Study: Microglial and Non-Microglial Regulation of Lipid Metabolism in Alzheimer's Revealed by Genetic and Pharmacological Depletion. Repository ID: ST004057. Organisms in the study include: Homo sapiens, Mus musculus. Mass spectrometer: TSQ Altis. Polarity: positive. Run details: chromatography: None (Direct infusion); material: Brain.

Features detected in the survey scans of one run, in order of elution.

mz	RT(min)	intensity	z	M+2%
552.4	0.33	5.3e5	-	-
730.2	0.33	3.6e5	-	-
555.2	0.33	3.4e5	-	-
873.8	0.33	3.1e5	-	-
934.9	0.33	3.0e5	1	-
912.8	0.33	2.9e5	-	-
613.7	0.34	5.1e5	-	-
554.3	0.34	4.6e5	-	-
608.1	0.34	4.4e5	-	-
532.4	0.34	4.3e5	-	-
605.8	0.34	3.9e5	-	-
612.6	0.34	3.3e5	-	-
581.7	0.34	3.3e5	-	-
585.2	0.34	3.2e5	-	-
701.2	0.34	3.1e5	-	-
938.8	0.34	3.1e5	-	-
727.1	0.34	3.1e5	-	-
651.9	0.34	3.0e5	-	-
879.2	0.34	2.9e5	-	-
714.3	0.35	6.7e5	-	-
715.5	0.35	5.1e5	-	-
753.0	0.35	3.9e5	-	-
648.4	0.35	3.1e5	-	-
897.0	0.35	3.0e5	1	-
649.3	0.35	2.9e5	-	-
630.3	0.36	5.3e5	-	-
747.6	0.36	4.0e5	-	-
607.6	0.36	3.9e5	-	-
875.5	0.36	3.3e5	-	-
584.1	0.36	3.3e5	-	-
871.5	0.36	3.0e5	-	-
700.7	0.36	2.9e5	-	-
628.3	0.37	4.8e5	-	-
598.1	0.37	4.4e5	-	-
581.1	0.37	4.0e5	-	-
751.2	0.37	3.7e5	-	-
616.6	0.37	3.7e5	-	-
600.1	0.37	3.6e5	-	-
514.3	0.37	3.6e5	-	-
535.5	0.37	3.4e5	-	-
533.7	0.37	3.1e5	-	-
874.7	0.37	3.0e5	-	-
959.5	0.37	3.0e5	-	-
720.4	0.37	3.0e5	-	-
917.2	0.37	3.0e5	-	-
779.4	0.38	6.3e5	-	-
545.1	0.38	4.6e5	-	-
638.2	0.38	3.5e5	-	-
744.5	0.38	3.4e5	-	-
614.2	0.38	3.3e5	-	-
844.0	0.38	2.9e5	-	-
570.9	0.38	5.0e5	-	-
590.9	0.38	3.7e5	-	-
640.4	0.38	3.6e5	-	-
531.4	0.38	3.4e5	-	-
657.0	0.38	3.2e5	-	-
971.6	0.39	3.3e5	-	-
700.1	0.39	3.0e5	-	-
689.2	0.39	2.9e5	-	-
601.4	0.40	5.5e5	-	-
685.1	0.40	3.7e5	-	-
860.1	0.40	3.5e5	-	-
846.2	0.40	3.3e5	-	-
748.9	0.40	3.2e5	-	-
828.0	0.41	3.6e5	-	-
675.1	0.41	3.0e5	-	-
754.4	0.42	1.3e6	-	-
752.5	0.42	9.2e5	-	-
753.5	0.42	8.7e5	-	-
576.0	0.42	4.6e5	-	-
557.4	0.42	3.2e5	-	-
863.7	0.42	3.0e5	-	-
516.0	0.42	2.9e5	-	-
831.6	0.43	6.8e5	-	-
544.3	0.43	4.3e5	-	-
542.2	0.43	4.0e5	-	-
543.0	0.43	3.7e5	-	-
584.8	0.43	3.7e5	-	-
600.6	0.43	3.7e5	-	-
648.9	0.43	3.5e5	-	-
604.9	0.43	4.1e5	-	-
878.5	0.43	4.0e5	-	-
957.5	0.43	3.7e5	-	-
540.5	0.43	3.6e5	-	-
884.7	0.43	3.3e5	-	-
552.0	0.43	3.1e5	-	-
513.8	0.43	3.0e5	-	-
892.5	0.44	7.7e5	-	-
891.4	0.44	5.7e5	-	-
747.4	0.44	4.8e5	-	-
617.5	0.44	4.1e5	-	-
599.6	0.44	3.5e5	-	-
962.5	0.44	3.2e5	-	-
689.9	0.44	2.9e5	-	-
562.3	0.45	1.1e6	-	-
574.8	0.45	5.1e5	-	-
556.8	0.45	5.1e5	-	-
522.8	0.45	4.2e5	-	-
660.5	0.45	3.5e5	-	-
632.6	0.45	3.2e5	-	-
749.8	0.45	3.2e5	-	-
560.5	0.45	3.2e5	-	-
686.5	0.46	5.5e5	-	-
976.5	0.46	5.1e5	1	-
576.4	0.46	4.1e5	-	-
828.3	0.46	4.0e5	-	-
571.7	0.46	3.8e5	-	-
597.3	0.47	4.3e5	-	-
510.2	0.47	4.0e5	-	-
979.5	0.47	3.7e5	1	-
560.9	0.47	3.0e5	-	-
897.4	0.48	3.4e5	-	-
996.4	0.48	3.2e5	-	-
855.8	0.48	3.1e5	-	-
581.9	0.48	3.1e5	-	-
622.5	0.48	3.0e5	-	-
629.0	0.49	6.3e5	1	-
832.1	0.49	5.3e5	-	-
658.4	0.49	4.2e5	-	-
989.7	0.49	3.4e5	-	-
520.0	0.49	3.4e5	-	-
623.5	0.49	3.2e5	-	-
859.0	0.49	3.6e5	-	-
579.0	0.49	3.4e5	-	-
538.5	0.49	3.3e5	-	-
726.5	0.49	3.3e5	-	-
902.1	0.49	3.0e5	-	-
880.7	0.49	2.9e5	-	-
512.3	0.50	5.7e5	-	-
565.5	0.50	4.0e5	-	-
887.2	0.50	3.5e5	-	-
672.4	0.50	3.5e5	-	-
942.4	0.50	3.4e5	-	-
636.0	0.50	3.1e5	-	-
932.5	0.50	3.0e5	-	-
587.3	0.50	3.0e5	-	-
760.5	0.51	2.4e6	1	-
609.2	0.51	6.7e5	1	-
613.4	0.51	5.5e5	-	-
943.6	0.51	4.2e5	-	-
835.8	0.51	4.2e5	-	-
663.9	0.52	5.2e5	-	-
593.6	0.52	4.5e5	-	-
666.4	0.52	4.4e5	-	-
583.8	0.52	3.8e5	-	-
541.2	0.52	3.7e5	-	-
923.5	0.52	3.3e5	-	-
885.3	0.52	3.3e5	-	-
643.5	0.52	2.9e5	-	-
668.4	0.53	5.0e5	-	-
670.5	0.53	4.9e5	1	-
667.5	0.53	4.6e5	-	-
864.5	0.53	4.6e5	-	-
641.5	0.53	4.1e5	-	-
627.1	0.53	3.9e5	-	-
635.3	0.53	3.7e5	-	-
595.3	0.54	7.5e5	-	-
599.2	0.54	4.7e5	-	-
606.7	0.54	4.4e5	-	-
654.7	0.54	4.2e5	-	-
704.9	0.54	4.2e5	-	-
532.9	0.54	3.8e5	-	-
577.7	0.54	3.7e5	-	-
867.2	0.54	3.3e5	-	-
729.5	0.54	3.2e5	-	-
568.4	0.54	5.9e5	-	-
598.5	0.54	5.4e5	-	-
773.3	0.54	3.8e5	-	-
604.6	0.54	3.5e5	-	-
895.7	0.54	3.5e5	-	-
570.9	0.54	3.2e5	-	-
870.7	0.54	3.1e5	-	-
560.7	0.55	4.1e5	-	-
677.4	0.55	3.9e5	-	-
572.9	0.55	3.9e5	-	-
662.5	0.55	3.8e5	-	-
687.8	0.55	3.6e5	-	-
729.1	0.55	3.2e5	-	-
625.1	0.56	6.3e5	-	-
919.6	0.56	5.9e5	-	-
921.6	0.56	5.1e5	-	-
667.2	0.56	4.1e5	-	-
589.8	0.56	3.6e5	-	-
650.8	0.56	3.5e5	-	-
624.0	0.56	3.4e5	-	-
591.0	0.56	3.4e5	-	-
747.9	0.56	3.3e5	-	-
641.1	0.57	3.5e5	-	-
684.8	0.57	3.5e5	-	-
555.3	0.57	3.3e5	-	-
945.0	0.57	3.1e5	-	-
778.0	0.58	4.8e5	-	-
502.3	0.58	4.7e5	-	-
672.7	0.58	4.1e5	-	-
552.3	0.58	3.5e5	-	-
966.4	0.58	3.2e5	1	-
925.4	0.58	3.1e5	-	-
565.2	0.59	1.1e6	-	-
566.2	0.59	9.0e5	-	-
567.3	0.59	6.8e5	-	-
779.3	0.59	5.0e5	-	-
596.9	0.59	4.2e5	-	-
674.9	0.59	4.0e5	1	-
952.4	0.59	3.9e5	-	-
688.4	0.59	3.7e5	-	-
994.6	0.59	3.6e5	1	-
657.0	0.59	3.2e5	-	-
853.3	0.59	3.0e5	-	-
904.1	0.59	2.9e5	-	-
716.7	0.59	4.2e5	-	-
716.3	0.59	3.8e5	-	-
717.5	0.59	3.6e5	-	-
609.3	0.59	3.6e5	-	-
689.5	0.59	3.4e5	-	-
873.5	0.59	3.1e5	-	-
744.5	0.60	4.0e5	-	-
522.4	0.60	3.8e5	-	-
532.0	0.60	3.5e5	-	-
712.4	0.61	1.5e6	1	-
711.7	0.61	6.8e5	-	-
893.1	0.61	4.3e5	-	-
557.7	0.61	3.7e5	-	-
618.6	0.61	3.5e5	-	-
620.4	0.61	3.2e5	-	-
699.7	0.61	3.0e5	-	-
531.2	0.62	4.7e5	-	-
824.1	0.62	4.1e5	-	-
648.6	0.62	4.0e5	-	-
913.6	0.62	3.7e5	-	-
825.8	0.62	3.7e5	-	-
687.6	0.62	3.6e5	-	-
518.8	0.62	3.5e5	-	-
638.4	0.62	3.3e5	-	-
666.7	0.62	3.2e5	-	-
641.9	0.62	3.1e5	-	-
887.6	0.62	2.9e5	-	-
509.4	0.63	5.5e5	-	-
629.3	0.63	5.2e5	-	-
628.4	0.63	3.7e5	-	-
557.4	0.63	3.5e5	-	-
631.8	0.63	3.3e5	-	-
649.4	0.63	3.1e5	-	-
615.6	0.63	3.1e5	-	-
696.5	0.64	9.9e5	-	-
578.2	0.64	3.3e5	-	-
881.1	0.64	3.0e5	-	-
664.5	0.64	6.5e5	1	-
900.5	0.64	4.4e5	-	-
539.3	0.64	3.9e5	-	-
749.9	0.64	3.8e5	-	-
652.1	0.64	3.7e5	-	-
555.1	0.64	3.6e5	-	-
597.3	0.64	3.6e5	-	-
535.5	0.64	3.5e5	-	-
730.1	0.64	3.3e5	-	-
619.1	0.64	3.2e5	-	-
586.2	0.65	4.8e5	-	-
586.7	0.65	4.6e5	-	-
580.3	0.65	4.4e5	-	-
874.5	0.65	3.9e5	-	-
942.6	0.65	3.6e5	-	-
731.7	0.65	3.1e5	-	-
588.1	0.65	2.9e5	-	-
641.4	0.66	5.8e5	-	-
884.5	0.66	5.2e5	-	-
640.4	0.66	5.2e5	-	-
642.5	0.66	4.6e5	-	-
645.0	0.66	3.8e5	-	-
875.5	0.66	3.6e5	-	-
870.3	0.66	3.4e5	-	-
845.1	0.66	3.3e5	-	-
584.3	0.66	3.2e5	-	-
961.6	0.66	3.2e5	-	-
725.7	0.66	3.1e5	-	-
577.2	0.67	6.9e5	-	-
578.7	0.67	3.8e5	-	-
727.5	0.67	3.7e5	-	-
905.2	0.67	3.1e5	-	-
593.4	0.68	8.1e5	-	-
926.4	0.68	5.2e5	-	-
598.9	0.68	4.8e5	-	-
554.6	0.68	4.6e5	-	-
603.0	0.68	3.5e5	-	-
705.8	0.68	3.5e5	-	-
883.7	0.68	3.3e5	-	-
662.2	0.68	3.3e5	-	-
943.9	0.68	3.0e5	-	-
624.3	0.68	3.0e5	-	-
538.3	0.69	4.3e5	-	-
725.0	0.69	4.0e5	-	-
580.9	0.69	3.5e5	-	-
710.6	0.69	3.1e5	-	-
635.3	0.69	3.0e5	-	-
648.0	0.69	2.9e5	-	-
582.2	0.69	3.9e5	-	-
663.5	0.69	3.7e5	-	-
690.8	0.69	3.1e5	-	-
585.8	0.69	2.9e5	-	-
596.3	0.70	4.5e5	-	-
717.2	0.70	4.2e5	-	-
536.4	0.70	3.8e5	-	-
898.2	0.70	3.7e5	-	-
504.2	0.70	3.5e5	-	-
821.2	0.70	3.1e5	-	-
980.7	0.70	3.0e5	-	-
807.5	0.71	1.2e6	-	-
562.4	0.71	6.2e5	-	-
708.5	0.71	4.0e5	-	-
677.7	0.71	3.0e5	-	-
986.3	0.71	2.9e5	-	-
704.4	0.72	5.3e5	-	-
533.2	0.72	3.9e5	-	-
823.6	0.72	3.9e5	-	-
886.5	0.72	3.8e5	1	-
599.5	0.72	3.7e5	-	-
885.4	0.72	3.5e5	-	-
978.5	0.72	3.3e5	-	-
581.6	0.72	3.3e5	-	-
703.5	0.72	3.3e5	-	-
709.8	0.72	3.3e5	-	-
716.3	0.72	2.9e5	-	-
609.0	0.72	2.9e5	-	-
651.4	0.73	1.4e6	-	-
779.6	0.73	8.6e5	-	-
778.8	0.73	7.3e5	-	-
535.3	0.73	5.3e5	-	-
555.5	0.73	4.3e5	-	-
654.7	0.73	4.2e5	-	-
600.2	0.73	3.4e5	-	-
719.4	0.73	3.2e5	-	-
658.1	0.73	3.2e5	-	-
674.4	0.74	9.1e5	-	-
537.0	0.74	4.4e5	-	-
583.0	0.74	4.1e5	-	-
831.7	0.74	4.0e5	-	-
730.4	0.74	4.0e5	-	-
677.4	0.74	4.0e5	-	-
639.6	0.74	3.7e5	-	-
678.7	0.74	3.1e5	-	-
713.0	0.74	2.9e5	-	-
716.6	0.74	2.9e5	-	-
509.2	0.74	1.1e6	-	-
508.3	0.74	6.0e5	-	-
672.2	0.74	5.0e5	-	-
513.1	0.74	4.6e5	-	-
733.4	0.74	4.5e5	-	-
579.1	0.74	4.5e5	-	-
561.0	0.74	4.1e5	-	-
701.0	0.74	4.0e5	-	-
928.8	0.74	3.9e5	-	-
671.3	0.74	3.7e5	-	-
621.8	0.74	3.7e5	-	-
932.7	0.74	3.7e5	-	-
934.4	0.74	3.5e5	-	-
751.2	0.74	3.2e5	-	-
639.0	0.74	3.1e5	-	-
676.3	0.74	3.0e5	-	-
573.6	0.75	5.9e5	-	-
690.3	0.75	5.2e5	-	-
689.9	0.75	4.9e5	-	-
691.5	0.75	4.4e5	-	-
556.3	0.75	4.3e5	-	-
566.3	0.75	4.2e5	-	-
527.3	0.75	4.1e5	-	-
759.2	0.75	3.6e5	-	-
878.7	0.75	3.4e5	-	-
731.9	0.75	3.2e5	-	-
802.9	0.75	3.2e5	-	-
628.3	0.75	3.1e5	-	-
602.6	0.75	3.0e5	-	-
874.5	0.76	4.1e5	-	-
753.1	0.76	4.0e5	-	-
952.7	0.76	3.9e5	-	-
852.2	0.76	3.6e5	-	-
618.3	0.76	3.5e5	-	-
625.4	0.76	3.2e5	-	-
517.6	0.76	3.0e5	-	-
785.0	0.77	3.6e5	-	-
907.6	0.77	3.2e5	-	-
652.4	0.78	7.6e5	-	-
617.4	0.78	4.9e5	-	-
654.4	0.78	4.1e5	-	-
678.4	0.78	3.9e5	-	-
824.2	0.78	3.8e5	-	-
970.3	0.78	3.2e5	-	-
656.2	0.78	3.0e5	-	-
636.1	0.78	3.0e5	-	-
661.0	0.78	2.9e5	-	-
540.3	0.78	2.9e5	-	-
870.0	0.78	2.9e5	-	-
711.0	0.79	7.7e5	-	-
710.3	0.79	5.1e5	-	-
607.0	0.79	4.4e5	-	-
576.7	0.79	4.4e5	-	-
510.2	0.79	4.0e5	-	-
557.8	0.79	3.9e5	-	-
714.5	0.79	3.8e5	-	-
532.8	0.79	3.4e5	-	-
640.8	0.79	3.3e5	-	-
659.5	0.79	3.2e5	-	-
